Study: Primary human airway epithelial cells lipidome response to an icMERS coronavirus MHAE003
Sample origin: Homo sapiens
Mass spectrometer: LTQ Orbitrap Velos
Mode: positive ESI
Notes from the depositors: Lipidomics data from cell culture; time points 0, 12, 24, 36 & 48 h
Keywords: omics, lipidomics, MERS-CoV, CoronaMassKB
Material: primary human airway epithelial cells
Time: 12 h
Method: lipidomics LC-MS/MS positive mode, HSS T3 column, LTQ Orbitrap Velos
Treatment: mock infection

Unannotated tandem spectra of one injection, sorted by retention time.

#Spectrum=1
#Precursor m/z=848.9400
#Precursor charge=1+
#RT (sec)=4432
|| peak_mz || Intensity ||
|| 534.9130 || 9 ||
|| 535.9075 || 15 ||
|| 590.9954 || 16 ||
|| 591.9767 || 37 ||
|| 830.3754 || 100 ||
|| 831.3794 || 5 ||

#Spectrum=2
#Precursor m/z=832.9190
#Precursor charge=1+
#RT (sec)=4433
|| peak_mz || Intensity ||
|| 355.1761 || 8 ||
|| 520.7721 || 8 ||
|| 566.9618 || 11 ||
|| 576.8757 || 15 ||
|| 590.9037 || 9 ||
|| 735.0514 || 9 ||
|| 814.3718 || 8 ||
|| 815.1750 || 100 ||
|| 816.0929 || 99 ||

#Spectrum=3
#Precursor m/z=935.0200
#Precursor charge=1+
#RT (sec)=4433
|| peak_mz || Intensity ||
|| 880.0319 || 16 ||
|| 899.3005 || 12 ||
|| 900.2603 || 15 ||
|| 916.2708 || 8 ||
|| 917.3044 || 100 ||
|| 918.3002 || 12 ||

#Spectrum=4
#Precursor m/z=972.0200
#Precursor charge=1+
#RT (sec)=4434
|| peak_mz || Intensity ||
|| 603.8335 || 7 ||
|| 689.8630 || 8 ||
|| 715.9539 || 8 ||
|| 898.2046 || 5 ||
|| 911.3691 || 5 ||
|| 912.2292 || 5 ||
|| 915.1676 || 20 ||
|| 916.1560 || 20 ||
|| 936.3169 || 18 ||
|| 937.2458 || 7 ||
|| 938.3475 || 6 ||
|| 953.3252 || 47 ||
|| 954.3040 || 100 ||
|| 955.2626 || 47 ||

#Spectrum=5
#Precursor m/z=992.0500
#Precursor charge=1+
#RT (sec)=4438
|| peak_mz || Intensity ||
|| 578.7684 || 7 ||
|| 579.8181 || 6 ||
|| 604.7628 || 8 ||
|| 605.7919 || 13 ||
|| 606.7859 || 9 ||
|| 689.8903 || 8 ||
|| 690.8867 || 16 ||
|| 691.9135 || 29 ||
|| 692.9561 || 23 ||
|| 717.9856 || 9 ||
|| 847.2200 || 61 ||
|| 936.1003 || 100 ||
|| 974.1956 || 73 ||
|| 975.0875 || 13 ||

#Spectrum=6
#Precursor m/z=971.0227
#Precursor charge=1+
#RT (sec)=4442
|| peak_mz || Intensity ||
|| 687.9846 || 8 ||
|| 911.2544 || 4 ||
|| 913.6244 || 5 ||
|| 914.2446 || 10 ||
|| 915.2148 || 14 ||
|| 924.5927 || 5 ||
|| 925.5509 || 4 ||
|| 935.2939 || 5 ||
|| 936.3793 || 14 ||
|| 952.3870 || 17 ||
|| 953.3824 || 59 ||
|| 954.2849 || 100 ||

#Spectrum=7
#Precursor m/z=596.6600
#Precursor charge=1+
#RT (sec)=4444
|| peak_mz || Intensity ||
|| 577.8913 || 77 ||
|| 578.8295 || 100 ||
|| 579.6851 || 21 ||

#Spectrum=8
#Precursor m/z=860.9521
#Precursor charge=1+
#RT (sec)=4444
|| peak_mz || Intensity ||
|| 548.8919 || 10 ||
|| 566.9589 || 5 ||
|| 576.9802 || 6 ||
|| 578.7728 || 5 ||
|| 590.8449 || 5 ||
|| 592.9059 || 6 ||
|| 594.9235 || 5 ||
|| 604.9141 || 5 ||
|| 650.9268 || 7 ||
|| 826.1670 || 4 ||
|| 842.2145 || 17 ||
|| 843.1790 || 100 ||
|| 844.1171 || 91 ||
|| 844.7810 || 5 ||

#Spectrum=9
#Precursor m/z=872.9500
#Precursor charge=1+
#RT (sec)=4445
|| peak_mz || Intensity ||
|| 636.9283 || 27 ||
|| 687.9924 || 8 ||
|| 775.0579 || 9 ||
|| 814.2170 || 5 ||
|| 815.1678 || 19 ||
|| 816.1572 || 10 ||
|| 817.1151 || 12 ||
|| 831.2716 || 8 ||
|| 837.1801 || 6 ||
|| 838.1826 || 23 ||
|| 845.1990 || 5 ||
|| 854.2035 || 17 ||
|| 855.2131 || 100 ||
|| 856.2042 || 42 ||

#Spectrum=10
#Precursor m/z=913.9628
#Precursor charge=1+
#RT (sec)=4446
|| peak_mz || Intensity ||
|| 853.9197 || 9 ||
|| 855.3020 || 4 ||
|| 856.1765 || 14 ||
|| 858.2356 || 4 ||
|| 864.2361 || 5 ||
|| 872.2775 || 5 ||
|| 878.1987 || 13 ||
|| 882.1206 || 8 ||
|| 895.3220 || 27 ||
|| 896.2400 || 100 ||
|| 897.1829 || 9 ||

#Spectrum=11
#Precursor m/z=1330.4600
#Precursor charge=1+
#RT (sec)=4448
|| peak_mz || Intensity ||
|| 664.7313 || 52 ||
|| 665.7357 || 100 ||
|| 666.7390 || 51 ||

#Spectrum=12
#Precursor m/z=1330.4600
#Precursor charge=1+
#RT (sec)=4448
|| peak_mz || Intensity ||
|| 665.0297 || 53 ||
|| 666.0116 || 100 ||
|| 666.9978 || 44 ||

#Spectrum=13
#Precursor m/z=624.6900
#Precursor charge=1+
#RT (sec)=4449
|| peak_mz || Intensity ||
|| 296.3318 || 54 ||
|| 297.3330 || 21 ||
|| 300.3268 || 39 ||
|| 301.3300 || 53 ||
|| 302.3321 || 17 ||
|| 311.3498 || 26 ||
|| 312.3277 || 19 ||
|| 338.3784 || 53 ||
|| 339.3815 || 100 ||
|| 340.3852 || 56 ||
|| 352.3940 || 30 ||
|| 356.3875 || 30 ||
|| 368.3886 || 34 ||
|| 606.6526 || 58 ||

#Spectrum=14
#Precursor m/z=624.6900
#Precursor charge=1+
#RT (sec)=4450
|| peak_mz || Intensity ||
|| 367.7127 || 10 ||
|| 423.6643 || 8 ||
|| 493.8102 || 17 ||
|| 494.7703 || 11 ||
|| 535.9070 || 23 ||
|| 536.9487 || 30 ||
|| 563.8802 || 7 ||
|| 564.8498 || 8 ||
|| 566.5043 || 12 ||
|| 568.6320 || 8 ||
|| 578.1064 || 8 ||
|| 606.0966 || 38 ||
|| 606.8408 || 100 ||
|| 607.5986 || 16 ||

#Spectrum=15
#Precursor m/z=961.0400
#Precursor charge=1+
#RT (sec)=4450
|| peak_mz || Intensity ||
|| 606.9937 || 7 ||
|| 634.9399 || 7 ||
|| 635.9513 || 6 ||
|| 898.3282 || 5 ||
|| 899.3726 || 8 ||
|| 900.3131 || 13 ||
|| 905.1663 || 5 ||
|| 908.3276 || 9 ||
|| 915.4308 || 5 ||
|| 925.3514 || 13 ||
|| 926.2725 || 100 ||
|| 942.2850 || 18 ||
|| 943.3163 || 61 ||
|| 944.2147 || 97 ||

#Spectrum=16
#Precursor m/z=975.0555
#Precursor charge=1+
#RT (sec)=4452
|| peak_mz || Intensity ||
|| 217.2300 || 8 ||
|| 651.6154 || 8 ||
|| 675.8536 || 19 ||
|| 677.8780 || 9 ||
|| 703.8652 || 9 ||
|| 916.1904 || 6 ||
|| 919.3925 || 9 ||
|| 920.1554 || 12 ||
|| 922.2668 || 18 ||
|| 939.3763 || 11 ||
|| 940.2776 || 84 ||
|| 956.3875 || 33 ||
|| 957.3666 || 60 ||
|| 958.2773 || 100 ||

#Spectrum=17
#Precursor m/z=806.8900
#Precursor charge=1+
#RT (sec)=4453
|| peak_mz || Intensity ||
|| 272.2951 || 2 ||
|| 273.2982 || 2 ||
|| 282.3157 || 2 ||
|| 283.3190 || 2 ||
|| 296.3314 || 5 ||
|| 297.3348 || 5 ||
|| 300.3262 || 21 ||
|| 301.3295 || 19 ||
|| 302.3324 || 4 ||
|| 328.3573 || 1 ||
|| 329.3613 || 1 ||
|| 787.8837 || 2 ||
|| 788.8856 || 4 ||
|| 806.8972 || 100 ||

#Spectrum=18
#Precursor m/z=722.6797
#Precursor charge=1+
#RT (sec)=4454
|| peak_mz || Intensity ||
|| 296.3310 || 6 ||
|| 324.3639 || 5 ||
|| 338.3780 || 31 ||
|| 352.3933 || 24 ||
|| 465.5213 || 5 ||
|| 576.6440 || 22 ||
|| 624.6445 || 4 ||
|| 632.7064 || 100 ||
|| 703.7939 || 8 ||

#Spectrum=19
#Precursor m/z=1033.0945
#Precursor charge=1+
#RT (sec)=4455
|| peak_mz || Intensity ||
|| 717.0917 || 5 ||
|| 776.2490 || 8 ||
|| 962.5449 || 8 ||
|| 970.3313 || 11 ||
|| 975.4407 || 9 ||
|| 977.1599 || 78 ||
|| 980.3607 || 9 ||
|| 984.1735 || 13 ||
|| 997.5049 || 7 ||
|| 998.4250 || 20 ||
|| 999.9822 || 44 ||
|| 1001.0977 || 9 ||
|| 1015.2739 || 100 ||
|| 1016.3087 || 48 ||

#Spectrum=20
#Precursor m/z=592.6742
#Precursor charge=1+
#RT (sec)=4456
|| peak_mz || Intensity ||
|| 338.3784 || 1 ||
|| 592.6749 || 100 ||

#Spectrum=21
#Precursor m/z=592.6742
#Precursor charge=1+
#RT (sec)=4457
|| peak_mz || Intensity ||
|| 468.8070 || 100 ||

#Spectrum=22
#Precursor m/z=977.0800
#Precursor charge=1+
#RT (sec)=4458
|| peak_mz || Intensity ||
|| 922.1772 || 9 ||
|| 941.3645 || 12 ||
|| 942.3226 || 12 ||
|| 958.2771 || 7 ||
|| 959.3329 || 100 ||
|| 960.2274 || 7 ||

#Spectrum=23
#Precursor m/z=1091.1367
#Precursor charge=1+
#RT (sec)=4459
|| peak_mz || Intensity ||
|| 109.1015 || 6 ||
|| 113.0598 || 6 ||
|| 123.1169 || 4 ||
|| 131.0702 || 11 ||
|| 517.4003 || 5 ||
|| 629.5193 || 13 ||
|| 922.8157 || 7 ||
|| 977.8845 || 14 ||
|| 978.8821 || 100 ||
|| 1034.9456 || 54 ||
|| 1091.1360 || 64 ||

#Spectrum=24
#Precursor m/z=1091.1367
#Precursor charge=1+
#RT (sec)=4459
|| peak_mz || Intensity ||
|| 979.2521 || 12 ||
|| 1034.3649 || 12 ||
|| 1035.3041 || 100 ||
|| 1073.4302 || 8 ||

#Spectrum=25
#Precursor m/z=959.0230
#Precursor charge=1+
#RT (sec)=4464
|| peak_mz || Intensity ||
|| 538.8367 || 4 ||
|| 907.2894 || 10 ||
|| 925.2340 || 100 ||
|| 941.3601 || 6 ||
|| 942.3734 || 13 ||
|| 943.3044 || 26 ||

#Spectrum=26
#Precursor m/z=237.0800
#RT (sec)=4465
|| peak_mz || Intensity ||
|| 116.9680 || 37 ||
|| 134.9785 || 4 ||
|| 195.0359 || 100 ||
|| 237.0829 || 12 ||

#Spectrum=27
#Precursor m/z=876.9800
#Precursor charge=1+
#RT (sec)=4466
|| peak_mz || Intensity ||
|| 562.9633 || 9 ||
|| 563.9606 || 16 ||
|| 590.9838 || 6 ||
|| 591.9747 || 12 ||
|| 619.0179 || 7 ||
|| 620.0292 || 15 ||
|| 858.3894 || 100 ||
|| 859.4004 || 7 ||

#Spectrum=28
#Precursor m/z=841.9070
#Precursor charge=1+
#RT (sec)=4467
|| peak_mz || Intensity ||
|| 589.8038 || 11 ||
|| 601.9521 || 9 ||
|| 603.8995 || 11 ||
|| 631.9393 || 11 ||
|| 646.0105 || 12 ||
|| 659.9402 || 9 ||
|| 674.0000 || 12 ||
|| 716.0084 || 8 ||
|| 730.0018 || 13 ||
|| 758.1555 || 10 ||
|| 772.1605 || 9 ||
|| 786.0449 || 10 ||
|| 824.1262 || 100 ||
|| 825.2131 || 10 ||

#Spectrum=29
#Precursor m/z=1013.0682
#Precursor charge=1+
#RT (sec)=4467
|| peak_mz || Intensity ||
|| 954.3484 || 6 ||
|| 957.2871 || 5 ||
|| 958.2925 || 44 ||
|| 968.3625 || 7 ||
|| 969.4108 || 4 ||
|| 978.3358 || 9 ||
|| 979.3617 || 7 ||
|| 980.4098 || 5 ||
|| 995.5977 || 12 ||
|| 996.3400 || 100 ||
|| 997.3049 || 12 ||

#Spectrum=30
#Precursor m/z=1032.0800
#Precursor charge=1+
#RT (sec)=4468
|| peak_mz || Intensity ||
|| 579.8705 || 7 ||
|| 676.9954 || 5 ||
|| 775.0272 || 6 ||
|| 776.1371 || 9 ||
|| 906.0593 || 6 ||
|| 948.3079 || 7 ||
|| 969.4443 || 17 ||
|| 972.1038 || 7 ||
|| 976.1747 || 68 ||
|| 996.5122 || 8 ||
|| 997.3463 || 19 ||
|| 1013.5585 || 15 ||
|| 1014.3837 || 100 ||
|| 1015.2480 || 19 ||
